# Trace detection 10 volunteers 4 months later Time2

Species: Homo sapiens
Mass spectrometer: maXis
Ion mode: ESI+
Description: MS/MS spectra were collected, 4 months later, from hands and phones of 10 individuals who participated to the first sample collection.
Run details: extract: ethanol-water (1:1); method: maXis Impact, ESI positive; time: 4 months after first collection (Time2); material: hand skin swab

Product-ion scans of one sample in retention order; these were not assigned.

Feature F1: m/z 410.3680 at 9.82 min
m/z (Th)	rel_int %
151.148	32
159.122	32
171.114	33
180.179	36
223.208	36
224.202	39
348.327	68
376.320	100
393.413	33
408.343	31

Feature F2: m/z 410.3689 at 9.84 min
m/z (Th)	rel_int %
156.178	50
173.132	50
177.165	47
210.189	42
331.292	48
350.334	50
371.163	42
376.317	100
377.325	63
393.342	81

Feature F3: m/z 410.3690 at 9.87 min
m/z (Th)	rel_int %
100.085	21
179.179	26
320.864	21
338.344	32
339.345	23
348.328	26
367.365	30
376.320	69
408.343	29
410.374	100

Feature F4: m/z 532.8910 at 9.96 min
m/z (Th)	rel_int %
90.973	72
158.968	100
175.917	41
220.936	46
226.952	77
262.858	45
288.914	62
411.796	47
448.795	43
498.760	50

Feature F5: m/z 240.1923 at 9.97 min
m/z (Th)	rel_int %
90.975	100
131.001	16
157.974	24
173.082	23
179.984	21
181.166	22
182.167	16
218.028	28
222.189	21
240.194	48

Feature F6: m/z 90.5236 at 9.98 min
m/z (Th)	rel_int %
77.092	4
79.016	58
79.102	5
79.951	4
80.011	8
82.999	8
88.002	10
88.023	100

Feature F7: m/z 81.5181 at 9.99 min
m/z (Th)	rel_int %
79.016	100
79.516	21
79.713	3
81.516	3

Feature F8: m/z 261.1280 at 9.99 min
m/z (Th)	rel_int %
90.974	8
136.072	10
180.939	9
212.919	10
220.930	13
226.143	7
237.908	8
238.944	11
245.121	8
261.130	100

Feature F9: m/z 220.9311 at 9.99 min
m/z (Th)	rel_int %
90.976	100
96.967	32
134.942	34
158.926	32
162.012	34
182.955	28
200.057	42
201.908	27
209.072	40
212.916	43

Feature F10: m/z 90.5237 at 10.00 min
m/z (Th)	rel_int %
79.016	66
79.995	5
81.051	4
82.025	6
83.996	6
87.002	18
88.022	100
88.057	3
89.021	5

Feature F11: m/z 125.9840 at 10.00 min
m/z (Th)	rel_int %
84.959	100
84.989	11
85.961	10
87.079	7
97.932	11
98.109	7
102.968	18
105.014	4
110.012	14
125.983	20

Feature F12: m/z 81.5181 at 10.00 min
m/z (Th)	rel_int %
79.017	100
79.055	4
79.109	5

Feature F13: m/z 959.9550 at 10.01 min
m/z (Th)	rel_int %
152.045	24
214.115	29
267.155	30
285.860	20
328.174	20
480.853	24
610.786	23
843.602	22
953.945	30
959.968	100
